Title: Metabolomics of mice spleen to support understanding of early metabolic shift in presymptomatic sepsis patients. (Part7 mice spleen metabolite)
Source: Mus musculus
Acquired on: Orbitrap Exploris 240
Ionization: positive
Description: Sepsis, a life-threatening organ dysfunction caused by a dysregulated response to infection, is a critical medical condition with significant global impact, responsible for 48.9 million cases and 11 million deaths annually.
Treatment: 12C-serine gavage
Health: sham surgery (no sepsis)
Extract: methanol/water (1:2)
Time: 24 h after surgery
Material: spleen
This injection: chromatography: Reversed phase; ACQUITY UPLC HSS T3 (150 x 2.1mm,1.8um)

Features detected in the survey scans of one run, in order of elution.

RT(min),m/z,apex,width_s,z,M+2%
4.83,258.145,1.6e5,3,-,-
4.83,444.743,1.2e5,3,-,-
4.83,662.661,1.2e5,3,2,-
4.85,205.118,6.9e5,3,1,-
4.85,301.205,3.2e5,3,-,-
4.85,311.124,2.3e5,3,-,-
4.85,416.262,1.9e5,3,-,-
4.85,315.646,1.5e5,3,-,-
4.86,318.177,2.9e5,3,-,-
4.86,341.709,1.5e5,2,-,-
4.86,237.163,1.2e5,3,-,-
4.87,252.159,8.5e5,6,1,-
4.87,222.656,4.7e5,3,-,-
4.87,306.166,3.8e5,3,-,-
4.87,477.249,2.7e5,2,-,-
4.87,317.159,2.0e5,3,-,-
4.87,517.160,1.4e5,3,-,-
4.87,656.651,1.1e5,5,-,-
4.88,445.733,4.8e5,3,2,-
4.88,172.133,2.9e5,3,-,-
4.88,375.235,1.8e5,3,-,-
4.89,424.207,2.5e5,3,2,-
4.89,603.262,2.5e5,2,-,-
4.89,431.261,2.5e5,3,-,-
4.90,261.144,1.0e6,3,1,-
4.90,349.185,3.7e5,3,-,-
4.90,495.272,2.0e5,3,-,-
4.91,535.306,1.1e6,3,3,-
4.91,401.731,5.2e5,2,-,-
4.91,415.197,5.2e5,3,-,-
4.91,277.134,4.0e5,2,-,-
4.91,359.240,3.4e5,3,-,-
4.91,401.982,3.3e5,2,-,-
4.91,317.218,2.9e5,4,-,-
4.91,244.129,2.1e5,5,-,-
4.93,476.278,2.3e5,5,2,-
4.93,733.273,2.1e5,3,-,-
4.93,234.650,2.0e5,3,-,-
4.93,733.108,1.8e5,3,-,-
4.93,628.665,1.7e5,3,-,-
4.93,404.175,1.6e5,3,-,-
4.93,117.055,1.3e5,18,-,-
4.93,614.172,1.1e5,3,-,-
4.94,206.139,9.7e5,3,-,-
4.94,318.631,7.9e5,3,-,-
4.94,197.626,6.6e5,3,2,-
4.94,253.118,6.2e5,3,-,-
4.94,283.158,5.2e5,3,1,-
4.94,359.265,4.4e5,3,-,-
4.94,318.127,3.9e5,2,-,-
4.94,604.318,3.8e5,3,-,-
4.94,356.745,3.4e5,3,2,-
4.94,302.663,3.0e5,3,-,-
4.94,319.632,2.9e5,3,-,-
4.94,454.241,2.3e5,3,-,-
4.94,129.102,2.1e5,3,-,-
4.94,545.297,2.1e5,3,-,-
4.94,153.066,1.5e5,3,-,-
4.94,613.770,1.3e5,3,-,-
4.94,640.413,1.3e5,3,-,-
4.94,644.258,1.3e5,3,-,-
4.95,471.220,5.8e5,3,-,-
4.95,260.635,5.6e5,3,-,-
4.95,432.221,3.1e5,3,-,-
4.95,238.144,2.6e5,12,-,-
4.95,345.591,1.9e5,3,-,-
4.95,621.174,1.5e5,3,-,-
4.95,406.698,1.2e5,3,-,-
4.96,118.086,1.0e6,8,-,-
4.96,176.092,7.1e5,3,-,-
4.96,422.240,3.3e5,3,-,-
4.96,74.060,2.4e5,59,-,-
4.96,144.066,2.2e5,3,-,-
4.96,274.140,1.6e5,3,-,-
4.96,178.123,1.2e5,11,-,-
4.96,621.373,1.1e5,3,-,-
4.97,697.436,7.9e5,3,2,-
4.97,483.266,2.7e5,2,3,-
4.97,231.134,1.9e5,3,-,-
4.97,607.319,1.6e5,3,-,-
4.98,484.300,9.9e5,3,3,-
4.98,480.293,7.8e5,3,1,-
4.98,384.704,6.7e5,3,2,-
4.98,725.946,4.0e5,3,2,-
4.98,232.137,3.9e5,3,-,-
4.98,482.236,3.7e5,3,-,-
4.98,427.234,1.8e5,3,-,-
4.99,86.096,7.4e5,3,-,-
4.99,291.119,3.4e5,2,-,-
4.99,136.076,3.3e5,3,-,-
4.99,260.160,1.8e5,3,-,-
4.99,852.962,1.8e5,3,-,-
4.99,70.065,1.7e5,5,-,-
4.99,315.166,1.2e5,5,-,-
5.00,263.124,5.5e5,3,-,-
5.00,320.182,4.4e5,3,-,-
5.00,126.066,2.9e5,3,-,-
5.00,273.108,2.3e5,3,-,-
5.00,635.180,2.3e5,3,-,-
5.00,793.974,2.2e5,3,-,-
5.00,733.268,1.6e5,3,2,-
5.00,733.101,1.5e5,3,3,-
5.00,389.251,1.4e5,3,-,-
5.00,628.803,1.3e5,4,-,-
5.00,628.517,1.2e5,3,-,-
5.00,793.723,1.2e5,4,2,-
5.00,529.651,1.0e5,4,-,-
5.01,222.112,1.1e6,12,-,-
5.01,157.097,7.1e5,3,-,-
5.01,247.111,6.4e5,4,1,-
5.01,635.380,3.1e5,3,-,-
5.01,635.581,3.1e5,3,-,-
5.01,326.183,2.9e5,3,-,-
5.01,284.101,2.8e5,3,-,-
5.01,147.076,2.2e5,3,-,-
5.01,635.781,2.0e5,3,-,-
5.01,340.198,1.7e5,3,-,-
5.01,628.659,1.4e5,4,-,-
5.01,635.982,1.1e5,5,-,-
5.03,441.209,2.2e5,3,-,-
5.04,261.145,1.2e6,3,1,-
5.04,387.272,3.8e5,3,-,-
5.04,436.272,3.4e5,3,-,-
5.04,514.226,3.0e5,2,-,-
5.04,359.241,1.8e5,3,-,-
5.05,262.165,6.9e5,3,-,-
5.05,599.091,3.1e5,3,-,-
5.05,369.013,2.9e5,3,-,-
5.05,187.108,1.8e5,3,-,-
5.05,370.209,1.5e5,3,-,-
5.05,153.066,1.0e5,3,-,-
5.06,412.248,5.0e5,3,2,-
5.06,138.043,4.0e5,3,-,-
5.06,274.176,3.3e5,4,-,-
5.06,258.145,2.9e5,4,-,-
5.06,310.176,2.7e5,7,1,-
5.06,540.848,2.6e5,3,2,-
5.06,313.126,2.0e5,3,-,-
5.06,601.089,1.6e5,3,-,-
5.07,319.708,1.1e6,3,2,-
5.07,201.123,6.8e5,3,-,-
5.07,217.118,3.3e5,3,-,-
5.07,417.246,2.0e5,5,-,-
5.07,587.351,1.5e5,2,-,-
5.07,492.334,1.3e5,3,-,-
5.07,348.036,1.1e5,5,-,-
5.08,223.118,9.8e5,22,1,-
5.08,118.086,9.6e5,9,-,-
5.08,427.266,4.4e5,3,2,-
5.08,345.225,3.7e5,3,-,-
5.08,307.122,2.0e5,2,-,-
5.08,391.719,1.7e5,3,-,-
5.08,240.144,1.1e5,14,-,-
5.09,630.998,5.6e5,3,3,-
5.09,314.091,4.7e5,3,-,-
5.09,402.271,2.2e5,4,-,-
5.09,437.772,1.9e5,3,-,-
5.09,627.175,1.4e5,3,-,-
5.10,269.113,3.6e5,3,-,-
5.10,359.265,2.0e5,5,-,-
5.10,446.236,2.0e5,3,-,-
5.10,529.273,1.5e5,3,-,-
5.10,303.166,1.3e5,3,-,-
5.12,189.123,7.9e5,3,-,-
5.12,488.235,4.2e5,3,1,-
5.12,322.055,3.7e5,3,-,-
5.12,331.234,2.3e5,3,-,-
5.12,326.182,2.1e5,3,-,-
5.12,435.740,1.9e5,3,-,-
5.12,418.230,1.5e5,2,-,-
5.12,276.138,1.3e5,3,-,-
5.12,153.054,1.1e5,3,-,-
5.13,332.182,4.5e5,3,-,-
5.13,361.245,2.2e5,3,-,-
5.13,271.075,1.9e5,4,-,-
5.13,207.080,1.5e5,3,-,-
5.13,225.121,1.5e5,3,-,-
5.13,596.267,1.4e5,3,-,-
5.13,618.174,1.3e5,3,-,-
5.13,401.214,1.2e5,3,-,-
5.14,151.096,1.2e6,3,1,-
5.14,484.954,4.0e5,3,3,-
5.14,489.306,2.6e5,3,-,-
5.14,507.979,2.0e5,3,-,-
5.14,617.974,1.9e5,3,-,-
5.14,546.806,1.3e5,3,2,-
5.14,772.215,1.3e5,3,2,-
5.14,528.800,1.1e5,3,-,-
5.15,280.129,1.3e6,3,1,-
5.15,246.145,1.3e6,3,-,-
5.15,387.272,5.6e5,3,-,-
5.15,89.060,4.5e5,12,-,-
5.15,296.124,2.9e5,3,-,-
5.15,268.127,2.6e5,3,-,-
5.15,240.134,2.5e5,3,-,-
5.15,239.103,2.0e5,3,-,-
5.15,444.779,1.5e5,3,-,-
5.15,173.078,1.4e5,10,-,-
5.15,147.076,1.3e5,3,-,-
5.15,519.975,1.1e5,3,-,-
5.15,133.086,1.1e5,9,-,-
5.16,258.145,2.8e5,3,-,-
5.16,258.174,1.2e5,3,-,-
5.16,381.213,1.0e5,3,-,-
5.17,292.169,5.4e5,3,-,-
5.17,259.129,2.1e5,3,-,-
5.17,444.593,1.4e5,2,-,-
5.17,666.887,1.3e5,2,-,-
5.18,298.137,1.1e6,3,1,-
5.18,291.049,1.0e6,3,1,7
5.18,90.055,5.8e5,3,-,-
5.18,159.028,5.3e5,3,-,-
5.18,187.108,4.4e5,3,-,-
5.18,467.225,3.4e5,4,1,-
5.18,138.043,3.3e5,3,-,-
5.18,114.055,3.1e5,3,-,-
5.18,236.128,2.7e5,10,1,-
5.18,314.111,1.9e5,3,-,-
5.18,203.103,1.8e5,3,-,-
5.18,177.087,1.5e5,3,-,-
5.18,332.041,1.5e5,3,-,-
5.18,297.130,1.1e5,3,-,-
5.20,573.648,5.5e5,3,3,-
5.20,253.118,3.7e5,3,1,-
5.20,359.204,2.3e5,3,-,-
5.20,430.488,1.4e5,2,-,-
5.20,537.278,1.1e5,3,-,-
5.21,302.195,3.6e5,3,-,-
5.21,334.690,1.5e5,3,-,-
5.22,527.980,3.2e5,3,3,-
5.22,262.645,2.1e5,3,-,-
5.22,453.754,1.8e5,3,-,-
5.22,362.086,1.7e5,3,-,-
5.22,328.696,1.5e5,3,-,-
5.23,208.133,1.2e6,5,1,-
5.23,310.140,7.2e5,3,-,-
5.23,331.234,5.0e5,3,-,-
5.24,86.096,1.1e6,3,-,-
5.24,211.105,1.0e6,3,-,-
5.24,385.238,2.1e5,3,-,-
5.25,177.102,8.8e5,3,-,-
5.25,302.182,6.7e5,3,-,-
5.25,306.060,5.7e5,3,-,-
5.25,153.054,4.2e5,3,-,-
5.25,153.041,3.9e5,3,-,-
5.25,135.030,2.4e5,3,-,-
5.25,629.325,1.8e5,3,-,-
5.25,372.671,1.7e5,3,-,-
5.25,429.188,1.6e5,3,-,-
5.25,368.029,1.4e5,3,-,-
5.25,110.035,1.1e5,3,-,-
5.26,335.151,6.6e5,3,2,-
5.26,120.065,5.5e5,3,-,-
5.26,283.129,4.7e5,3,-,-
5.26,324.192,3.3e5,3,-,-
5.26,260.161,2.7e5,3,-,-
5.26,447.269,2.2e5,3,2,-
5.26,442.748,1.9e5,2,-,-
5.26,669.295,1.9e5,3,-,-
5.26,488.259,1.8e5,3,-,-
5.26,345.213,1.7e5,3,-,-
5.26,171.113,1.3e5,4,-,-
5.26,347.052,1.2e5,4,-,-
5.26,215.660,1.1e5,6,-,-
5.26,357.213,1.0e5,4,-,-
5.28,364.743,5.5e5,3,2,-
5.28,241.116,5.3e5,3,-,-
5.28,165.031,2.6e5,9,-,-
5.28,201.123,2.3e5,3,-,-
5.28,288.155,1.5e5,3,-,-
5.28,709.621,1.3e5,3,-,-
5.29,245.100,4.3e5,22,1,-
5.29,260.197,4.1e5,3,-,-
5.29,327.190,2.9e5,3,-,-
5.29,359.240,2.1e5,4,1,-
5.30,253.118,9.0e5,3,1,-
5.30,373.701,8.3e5,3,2,-
5.30,333.192,2.4e5,3,-,-
5.30,469.965,1.6e5,3,3,-
5.31,551.323,3.7e5,3,2,-
5.31,229.663,2.7e5,3,-,-
5.31,661.316,2.6e5,3,1,-
5.31,483.286,1.8e5,3,-,-
5.31,235.111,1.7e5,3,-,-
5.31,414.271,1.7e5,3,-,-
5.31,73.084,1.6e5,3,-,-
5.31,387.272,1.1e5,3,-,-
5.32,118.086,1.0e6,16,-,-
5.32,320.175,8.1e5,3,1,-
5.32,239.137,4.7e5,3,-,-
5.32,723.629,3.1e5,3,1,-
5.32,724.431,3.0e5,3,-,-
5.32,560.286,2.9e5,3,2,-
5.32,749.434,2.5e5,4,-,-
5.32,603.526,2.2e5,3,-,-
5.32,367.884,2.1e5,3,-,-
5.32,749.834,1.9e5,3,-,-
5.32,375.239,1.8e5,3,-,-
5.32,749.232,1.4e5,3,1,-
5.32,750.035,1.3e5,3,-,-
5.32,317.079,1.2e5,3,-,-
5.32,199.144,1.1e5,3,-,-
5.33,330.166,1.2e6,3,1,-
5.33,192.138,8.8e5,5,1,-
5.33,723.829,7.0e5,3,-,-
5.33,724.030,5.9e5,3,-,-
5.33,285.083,4.9e5,3,-,-
5.33,724.230,4.1e5,4,-,-
5.33,388.256,4.1e5,3,-,-
5.33,116.071,3.9e5,4,-,-
5.33,749.634,2.8e5,3,-,-
5.33,617.362,1.8e5,3,-,-
5.33,274.140,1.8e5,2,-,-
5.33,617.194,1.7e5,4,3,-
5.33,603.359,1.7e5,4,3,-
5.33,740.431,1.6e5,3,-,-
5.33,740.632,1.6e5,4,-,-
5.33,740.832,1.4e5,3,-,-
5.33,430.277,1.3e5,3,-,-
5.33,518.265,1.2e5,4,-,-
5.33,603.191,1.2e5,3,-,-
5.33,904.536,1.1e5,3,-,-
5.34,517.977,1.3e6,3,3,-
5.34,362.086,1.2e6,3,-,-
5.34,153.041,7.4e5,3,-,-
5.34,363.753,5.3e5,3,2,-
5.34,375.188,4.4e5,3,1,-
5.34,359.229,4.1e5,3,-,-
5.34,307.065,3.3e5,3,-,-
5.34,539.661,3.0e5,3,-,-
5.34,391.182,2.7e5,3,-,-
5.34,292.169,2.3e5,3,-,-
5.34,297.108,2.2e5,3,-,-
5.34,543.999,2.0e5,3,3,-
5.34,389.251,1.8e5,3,-,-
5.34,535.949,1.8e5,3,3,-
5.34,539.995,1.0e5,3,-,-
5.35,201.123,7.6e5,3,-,-
5.35,279.134,4.3e5,3,-,-
5.35,350.219,3.4e5,3,-,-
5.35,235.658,2.7e5,3,-,-
5.35,311.124,1.9e5,3,-,-
5.35,293.113,1.5e5,3,-,-
5.35,594.685,1.3e5,3,3,-
5.35,429.495,1.1e5,3,-,-
5.36,267.643,9.7e5,3,2,-
5.36,520.772,7.0e5,3,2,-
5.36,534.278,3.8e5,3,1,27
5.36,499.239,3.3e5,2,-,-
5.36,266.092,2.4e5,2,-,-
5.36,291.119,2.0e5,2,-,-
5.36,531.176,1.9e5,2,-,-
5.36,275.125,1.8e5,3,-,-
5.36,363.690,1.3e5,3,-,-
5.36,162.076,1.3e5,3,-,-
5.36,203.139,1.1e5,2,-,-
5.38,132.958,1.0e6,60,-,-
5.38,303.145,9.5e5,3,1,-
5.38,250.144,2.9e5,7,1,-
5.38,565.761,2.3e5,3,-,-
5.38,442.277,2.2e5,3,-,-
5.38,584.801,1.1e5,4,2,-
5.39,331.234,4.4e5,3,-,-
5.39,276.108,1.8e5,9,-,-
5.39,734.030,1.8e5,4,-,-
5.39,733.829,1.5e5,3,-,-
5.39,271.182,1.3e5,4,-,-
5.39,338.202,1.2e5,3,-,-
5.39,734.230,1.1e5,3,-,-
5.40,294.181,1.2e6,3,1,-
5.40,490.786,3.3e5,3,2,-
5.40,524.767,2.7e5,3,2,-
5.40,517.262,2.5e5,3,-,-
5.40,455.262,2.2e5,3,2,-
5.40,366.214,1.6e5,3,-,-
5.41,243.183,1.1e6,3,2,-
5.41,411.225,5.2e5,3,2,-
5.41,359.265,2.4e5,3,-,-
5.41,336.711,1.4e5,3,-,-
5.41,683.876,1.1e5,4,2,-
5.42,472.252,9.1e5,3,1,-
5.42,278.117,3.0e5,3,-,-
5.42,706.222,1.3e5,3,-,-
5.43,267.134,1.1e6,3,1,-
5.43,282.142,3.6e5,3,-,-
5.43,706.623,2.9e5,3,-,-
5.43,656.587,2.1e5,5,-,-
5.43,706.423,2.1e5,4,-,-
5.43,732.026,2.0e5,3,-,-
5.43,225.087,1.9e5,3,-,-
5.43,732.227,1.7e5,3,-,-
5.43,144.066,1.6e5,4,-,-
5.43,345.250,1.6e5,3,-,-
5.43,706.824,1.6e5,3,-,-
5.43,393.250,1.5e5,3,-,-
5.43,431.712,1.3e5,3,-,-
5.43,656.187,1.2e5,3,-,-
5.43,732.428,1.1e5,3,-,-
5.43,707.024,1.1e5,3,-,-
5.44,462.756,7.7e5,3,2,-
